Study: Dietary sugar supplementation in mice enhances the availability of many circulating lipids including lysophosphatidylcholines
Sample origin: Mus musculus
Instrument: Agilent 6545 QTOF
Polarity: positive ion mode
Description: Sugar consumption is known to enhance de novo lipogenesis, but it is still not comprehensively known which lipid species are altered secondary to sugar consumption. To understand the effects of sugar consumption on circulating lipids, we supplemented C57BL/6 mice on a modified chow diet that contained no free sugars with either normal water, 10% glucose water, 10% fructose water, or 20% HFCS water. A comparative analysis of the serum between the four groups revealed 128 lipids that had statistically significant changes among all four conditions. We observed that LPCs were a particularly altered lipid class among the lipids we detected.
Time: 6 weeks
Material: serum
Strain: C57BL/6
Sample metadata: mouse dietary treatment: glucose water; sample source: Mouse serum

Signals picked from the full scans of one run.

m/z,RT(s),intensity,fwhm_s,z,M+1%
776.7,1322,8.6e2,3,1,77
672.6,1322,5.6e2,5,-,-
369.4,1323,1.7e3,11,1,31
283.3,1323,8.4e2,39,-,-
727.5,1323,5.5e2,8,-,-
734.6,1323,4.1e2,22,-,-
671.6,1324,1.0e3,9,-,-
728.5,1324,4.5e2,4,-,-
303.2,1324,2.5e2,3,-,-
383.3,1325,7.4e2,6,-,-
962.7,1326,2.8e2,5,-,-
1010.8,1327,3.6e2,10,-,-
1045.7,1328,7.4e2,5,1,64
367.3,1328,6.8e2,10,-,-
942.7,1328,2.9e2,3,-,-
748.6,1328,2.7e2,2,-,-
798.7,1328,8.1e2,5,1,80
733.6,1328,6.2e2,6,-,-
1061.7,1328,3.2e2,4,-,-
1040.8,1329,7.7e2,5,1,92
990.8,1329,7.4e2,6,1,80
1011.7,1329,2.9e2,4,1,92
716.4,1329,3.9e2,109,-,-
995.7,1330,6.9e2,5,1,80
762.7,1330,3.7e2,4,-,-
701.5,1331,3.3e2,4,-,-
724.7,1331,3.5e2,4,-,-
766.7,1332,4.7e2,6,1,71
945.7,1333,1.1e3,11,1,74
961.7,1333,4.3e2,11,-,-
940.7,1334,1.1e3,12,1,69
284.3,1334,4.1e2,25,-,-
752.7,1335,5.1e2,9,-,-
659.6,1336,3.5e2,11,-,-
758.6,1337,6.6e2,6,-,-
987.7,1338,1.1e3,11,1,62
1037.8,1338,8.5e2,3,1,57
822.7,1338,5.4e2,5,1,61
515.4,1338,4.6e2,4,-,-
864.6,1338,3.1e2,6,-,-
773.6,1338,3.0e2,3,-,-
757.6,1338,1.1e3,6,-,-
1050.9,1338,4.4e2,8,1,68
748.5,1338,3.5e2,7,-,-
994.8,1338,2.7e2,4,-,-
788.7,1339,1.1e3,2,-,-
1036.8,1339,1.2e3,7,-,-
853.7,1339,3.6e2,3,-,-
969.8,1340,3.7e2,6,-,-
216.9,1340,3.4e2,11,-,-
788.7,1340,1.7e3,3,1,56
795.6,1340,1.0e3,5,1,60
839.7,1340,7.8e2,6,1,62
833.6,1340,6.3e2,6,1,66
798.7,1340,3.2e2,4,-,-
1016.8,1341,1.1e3,5,1,70
319.2,1341,4.6e2,3,-,-
709.6,1341,1.2e3,5,1,55
1021.7,1341,7.7e2,5,1,71
663.5,1341,3.1e2,4,-,-
792.6,1341,2.6e2,6,-,-
890.7,1342,4.8e2,8,1,68
895.7,1343,3.9e2,5,1,71
936.6,1344,3.2e2,18,-,-
916.7,1345,1.1e3,10,1,72
921.7,1345,9.5e2,8,1,59
986.8,1346,3.6e2,9,-,-
216.9,1347,3.4e2,5,-,-
663.5,1348,5.7e2,5,-,-
1013.7,1349,1.6e3,6,1,72
788.7,1349,4.5e2,4,-,-
1076.9,1350,8.7e2,5,1,83
1019.8,1350,7.3e2,6,1,66
1015.7,1350,6.2e2,6,-,-
367.3,1350,4.7e2,4,-,-
515.4,1350,4.4e2,19,-,-
981.3,1350,1.6e3,5,1,98
663.6,1350,1.0e3,2,-,-
748.5,1350,3.9e2,14,-,-
370.4,1350,3.5e2,6,-,-
774.7,1351,1.7e3,5,1,62
980.3,1351,1.7e3,5,-,-
1007.3,1351,9.4e2,5,1,83
295.2,1351,8.7e2,6,-,-
1009.3,1351,8.4e2,5,1,73
688.6,1351,4.7e2,3,-,-
721.6,1351,2.9e2,2,-,-
788.7,1351,6.7e2,3,-,-
789.7,1351,5.5e2,4,-,-
820.7,1351,3.3e2,3,-,-
277.2,1352,4.6e2,6,-,-
440.4,1352,3.5e2,6,-,-
663.6,1352,9.1e2,3,1,59
735.6,1352,4.2e2,3,-,-
685.6,1353,1.5e3,7,1,49
369.4,1353,9.4e2,8,-,-
1026.9,1353,6.3e2,8,-,-
710.6,1353,4.5e2,3,-,-
776.6,1353,3.1e2,5,-,-
1012.8,1353,1.5e3,8,1,76
893.7,1353,5.8e2,2,-,-
872.7,1354,3.3e2,8,-,-
964.7,1355,6.3e2,7,1,51
922.7,1355,4.1e2,5,-,-
945.8,1355,3.8e2,7,-,-
711.6,1355,3.4e2,6,-,-
893.7,1355,1.1e3,3,-,-
892.5,1355,5.0e2,61,-,-
1027.9,1355,4.5e2,6,-,-
529.5,1355,3.7e2,4,-,-
792.6,1356,3.0e2,5,-,-
913.7,1356,2.9e2,5,-,-
963.7,1356,9.5e2,8,-,-
866.7,1356,6.7e2,12,-,-
871.7,1356,4.4e2,11,-,-
962.8,1358,7.1e2,16,-,-
284.3,1358,3.3e2,4,-,-
897.7,1358,1.2e3,15,1,66
867.7,1360,4.9e2,13,-,-
1000.7,1360,3.4e2,2,-,-
383.3,1360,4.9e2,5,-,-
963.8,1361,5.9e2,9,-,-
748.5,1362,3.2e2,4,-,-
1040.9,1362,1.4e3,6,-,-
989.7,1363,1.7e3,8,1,77
976.7,1363,6.7e2,7,-,-
1058.7,1363,4.4e2,5,-,-
776.7,1363,3.8e2,7,-,-
1031.7,1363,3.6e2,7,-,-
1041.9,1364,5.1e2,6,-,-
1009.8,1364,3.8e2,6,1,84
997.8,1364,3.9e2,6,-,-
1041.7,1364,2.9e2,5,-,-
1018.8,1364,2.8e2,2,-,-
716.4,1365,4.8e2,9,-,-
1002.8,1366,1.2e3,6,1,73
752.7,1366,1.0e3,3,-,-
963.8,1366,4.4e2,7,-,-
733.6,1366,4.2e2,4,-,-
1020.8,1367,6.2e2,5,-,-
936.6,1367,3.3e2,12,-,-
801.7,1367,2.6e2,2,-,-
939.7,1367,8.4e2,5,1,58
766.7,1367,6.4e2,4,1,60
1025.8,1367,4.0e2,3,-,-
752.7,1368,1.3e3,5,1,64
965.7,1369,7.2e2,6,-,-
847.7,1369,3.5e2,3,-,-
283.3,1369,8.6e2,37,-,-
842.7,1369,5.4e2,19,-,-
735.6,1369,4.9e2,6,1,71
687.6,1369,3.5e2,4,-,-
874.7,1370,3.9e2,5,-,-
730.6,1371,5.5e2,11,1,50
800.7,1372,5.2e2,11,1,62
843.7,1372,4.3e2,8,-,-
1015.7,1372,1.7e3,6,1,72
1054.3,1372,1.3e3,5,1,104
1081.3,1372,9.3e2,5,1,90
982.8,1372,5.9e2,5,1,90
1067.7,1372,4.2e2,4,-,-
1057.7,1372,3.9e2,4,1,88
1054.9,1373,4.2e2,5,-,-
1021.8,1373,1.7e3,6,1,74
1084.7,1373,4.8e2,5,-,-
440.4,1373,3.5e2,6,-,-
529.4,1373,2.5e2,3,-,-
1028.9,1374,1.7e3,8,1,64
966.7,1375,5.4e2,13,-,-
792.7,1376,5.2e2,7,-,-
973.8,1376,4.7e2,4,-,-
952.8,1376,4.2e2,5,-,-
663.5,1376,2.7e2,3,-,-
906.8,1376,5.0e2,6,1,78
487.4,1376,4.0e2,19,-,-
967.7,1376,3.0e2,5,-,-
938.8,1377,1.1e3,8,1,66
873.7,1377,1.2e3,5,1,49
818.7,1378,1.2e3,12,1,58
823.7,1378,5.2e2,5,-,-
980.8,1378,3.7e2,5,-,-
978.8,1379,1.6e3,3,-,-
991.8,1379,1.2e3,3,-,-
849.7,1379,6.8e2,3,-,-
711.6,1379,4.1e2,9,1,56
707.6,1379,4.0e2,6,-,-
767.6,1379,3.5e2,3,-,-
515.4,1380,5.6e2,25,-,-
915.7,1380,6.2e2,11,1,70
792.7,1380,5.8e2,6,-,-
980.8,1380,5.0e2,4,-,-
745.8,1380,4.5e2,7,-,-
849.7,1381,9.6e2,4,-,-
367.3,1381,6.2e2,6,-,-
916.7,1381,4.8e2,9,-,-
1080.9,1381,3.2e2,4,-,-
915.8,1381,1.1e3,11,1,42
1043.8,1381,3.2e2,4,-,-
1003.8,1381,2.8e2,2,-,-
1067.9,1382,5.7e2,6,-,-
932.8,1382,5.4e2,13,1,60
763.6,1382,3.7e2,8,-,-
1034.7,1382,3.3e2,3,-,-
914.8,1383,1.7e3,10,-,-
722.6,1383,9.0e2,3,-,-
992.7,1383,8.7e2,4,-,-
850.7,1383,5.4e2,11,-,-
823.7,1383,3.3e2,2,-,-
776.7,1383,1.3e3,9,1,54
1066.9,1383,7.6e2,6,-,-
762.6,1383,6.9e2,9,-,-
929.8,1383,4.6e2,10,-,-
1061.7,1383,3.5e2,2,-,-
958.8,1383,3.0e2,3,-,-
888.8,1384,6.4e2,12,-,-
967.8,1384,5.5e2,2,-,-
370.4,1384,4.5e2,6,-,-
440.4,1384,4.5e2,11,-,-
478.4,1384,3.4e2,12,-,-
1033.7,1384,2.9e2,4,-,-
706.6,1384,5.2e2,10,-,-
790.7,1384,4.4e2,8,-,-
722.6,1385,1.4e3,4,1,44
954.8,1385,1.2e3,6,-,-
849.7,1385,7.1e2,3,-,-
501.4,1385,5.9e2,50,-,-
892.5,1385,3.5e2,5,-,-
529.4,1385,2.7e2,6,-,-
864.5,1385,2.6e2,5,-,-
736.7,1386,4.7e2,3,-,-
880.7,1386,7.6e2,5,1,51
908.7,1387,7.1e2,4,-,-
941.7,1388,1.6e3,7,1,66
980.9,1388,1.0e3,5,-,-
983.7,1388,5.0e2,8,1,94
1092.9,1388,4.6e2,4,1,75
961.8,1388,3.5e2,8,-,-
1027.8,1388,3.5e2,5,-,-
1019.8,1388,8.0e2,6,-,-
993.7,1388,5.8e2,11,-,-
1010.7,1389,7.6e2,9,-,-
976.8,1389,7.2e2,7,-,-
1002.8,1389,4.5e2,8,-,-
962.8,1389,4.3e2,8,-,-
575.5,1389,3.9e2,3,-,-
935.8,1389,4.7e2,5,-,-
956.9,1389,3.4e2,14,-,-
1155.3,1390,8.2e2,5,1,91
1067.9,1390,2.9e2,5,-,-
958.8,1390,2.8e2,2,-,-
1128.3,1390,1.3e3,5,1,100
754.7,1390,3.3e2,6,-,-
1011.7,1391,5.4e2,10,1,63
1036.7,1391,4.9e2,7,1,72
1009.7,1391,4.0e2,7,-,-
967.7,1391,1.2e3,7,-,-
753.7,1392,7.4e2,6,-,-
988.8,1392,4.9e2,5,-,-
1001.8,1392,5.2e2,8,1,99
766.7,1392,5.1e2,5,1,61
832.7,1392,3.2e2,4,-,-
700.5,1392,2.9e2,5,-,-
954.8,1393,1.2e3,10,-,-
283.3,1393,9.6e2,21,-,-
968.7,1393,8.4e2,8,1,48
752.7,1393,1.3e3,4,-,-
980.9,1393,1.1e3,2,-,-
338.3,1393,4.9e2,98,-,-
529.4,1393,2.4e2,2,-,-
942.8,1394,9.6e2,15,1,38
682.6,1394,4.9e2,6,-,-
744.5,1394,4.1e2,4,-,-
768.7,1394,3.0e2,6,-,-
369.4,1394,1.3e3,10,-,-
616.5,1394,5.6e2,218,-,-
770.7,1394,4.7e2,6,-,-
849.7,1394,3.7e2,3,-,-
478.4,1394,2.6e2,5,-,-
678.5,1394,2.5e2,4,-,-
858.8,1395,6.7e2,7,1,64
891.7,1395,3.7e2,3,-,-
743.6,1395,8.8e2,6,-,-
955.9,1395,8.5e2,15,-,-
820.5,1395,3.4e2,3,-,-
808.7,1396,7.2e2,7,1,54
996.8,1396,7.2e2,4,-,-
882.8,1396,4.7e2,12,-,-
370.4,1397,4.5e2,9,-,-
744.6,1397,4.2e2,2,-,-
952.8,1397,9.8e2,3,-,-
913.7,1397,3.6e2,3,-,-
529.4,1397,2.8e2,4,-,-
908.8,1398,1.2e3,6,1,78
794.7,1398,1.2e3,7,1,54
1068.9,1398,4.8e2,4,-,-
799.7,1398,3.4e2,3,-,-
849.7,1398,3.3e2,5,-,-
825.7,1399,1.6e3,5,1,65
864.8,1399,6.6e2,5,1,61
1004.9,1399,5.3e2,6,-,-
939.7,1399,4.6e2,2,-,-
917.7,1399,8.4e2,7,-,-
987.7,1399,4.5e2,11,-,-
959.7,1399,3.4e2,4,-,-
1069.9,1400,4.0e2,3,-,-
1003.8,1400,4.0e2,5,-,-
478.4,1400,2.7e2,4,-,-
904.8,1400,1.6e3,5,-,-
515.4,1400,4.8e2,22,-,-
906.8,1400,3.2e2,4,-,-
938.8,1400,2.9e2,6,-,-
934.8,1401,1.6e3,6,1,69
867.7,1401,4.4e2,5,-,-
989.9,1401,3.2e2,3,-,-
1056.9,1401,8.2e2,7,1,70
986.7,1401,6.4e2,8,-,-
440.4,1401,4.3e2,18,-,-
952.8,1402,4.8e2,8,1,65
985.7,1402,3.6e2,5,-,-
868.7,1403,3.5e2,3,-,-
1001.8,1403,3.4e2,4,-,-
960.8,1403,3.9e2,4,-,-
850.8,1403,3.3e2,4,-,-
1024.8,1403,3.1e2,3,-,-
672.4,1403,2.6e2,4,-,-
1202.3,1404,1.1e3,5,1,103
1230.3,1404,6.9e2,5,1,105
920.8,1404,5.4e2,5,-,-
573.5,1404,4.0e2,5,-,-
1229.3,1404,5.4e2,4,-,-
1024.8,1404,4.4e2,4,1,64
936.7,1404,3.9e2,8,-,-
876.8,1405,7.5e2,7,-,-
959.9,1405,6.1e2,6,-,-
962.7,1405,5.8e2,4,-,-
1058.9,1405,3.5e2,5,-,-
893.7,1405,8.5e2,4,1,62
575.5,1405,6.0e2,8,-,-
914.8,1405,4.0e2,5,-,-
858.8,1405,2.8e2,3,-,-
928.8,1406,1.2e3,6,1,68
919.7,1406,4.4e2,14,-,-
934.9,1406,4.0e2,3,-,-
714.6,1407,6.3e2,11,-,-
284.3,1407,3.8e2,5,-,-
987.7,1407,3.1e2,4,-,-
943.7,1407,1.2e3,7,1,80
1021.9,1407,7.9e2,2,-,-
995.7,1407,5.1e2,8,1,69
955.9,1407,3.9e2,7,-,-
884.8,1408,8.2e2,6,1,63
964.8,1408,5.9e2,7,-,-
599.5,1408,4.1e2,4,-,-
978.8,1408,1.7e3,5,1,69
784.7,1408,3.0e2,5,-,-
577.5,1409,8.0e2,5,1,46
996.9,1409,7.0e2,4,-,-
715.6,1409,3.7e2,7,-,-
936.8,1409,1.4e3,6,1,84
1004.9,1409,1.1e3,6,1,60
965.8,1409,5.1e2,5,-,-
603.5,1409,4.8e2,6,-,-
985.7,1409,3.9e2,5,-,-
649.5,1409,3.5e2,4,-,-
990.8,1410,4.7e2,6,1,60
971.7,1410,4.3e2,14,-,-
792.6,1410,3.1e2,10,-,-
963.8,1410,4.7e2,15,-,-
836.7,1410,3.6e2,4,-,-
808.7,1411,5.3e2,7,1,59
878.8,1411,3.0e2,4,-,-
905.8,1411,5.6e2,7,-,-
1038.7,1411,3.5e2,6,-,-
1011.7,1412,4.5e2,6,-,-
1022.9,1412,3.4e2,7,-,-
1012.7,1412,6.8e2,9,1,62
478.4,1412,4.0e2,9,-,-
1126.0,1412,3.9e2,3,-,-
528.6,1412,3.8e2,4,-,-
1039.7,1413,3.1e2,2,-,-
931.9,1413,1.3e3,6,-,-
865.7,1414,6.7e2,4,1,66
515.4,1414,5.4e2,14,-,-
1002.8,1414,3.5e2,8,-,-
1044.9,1414,9.8e2,8,1,71
1058.9,1414,4.5e2,10,1,76
487.4,1415,3.2e2,8,-,-
962.7,1415,2.9e2,5,-,-
1276.4,1415,7.4e2,5,-,-
891.7,1415,4.7e2,3,1,60
1277.4,1416,9.9e2,5,1,102
1303.4,1416,6.2e2,4,1,92
980.8,1416,5.2e2,5,-,-
919.7,1416,7.6e2,5,-,-
1305.4,1416,6.8e2,5,1,85
988.7,1416,5.7e2,5,-,-
429.4,1416,3.9e2,19,-,-
283.3,1417,9.5e2,13,-,-
945.7,1417,8.4e2,6,1,75
987.7,1417,4.3e2,3,-,-
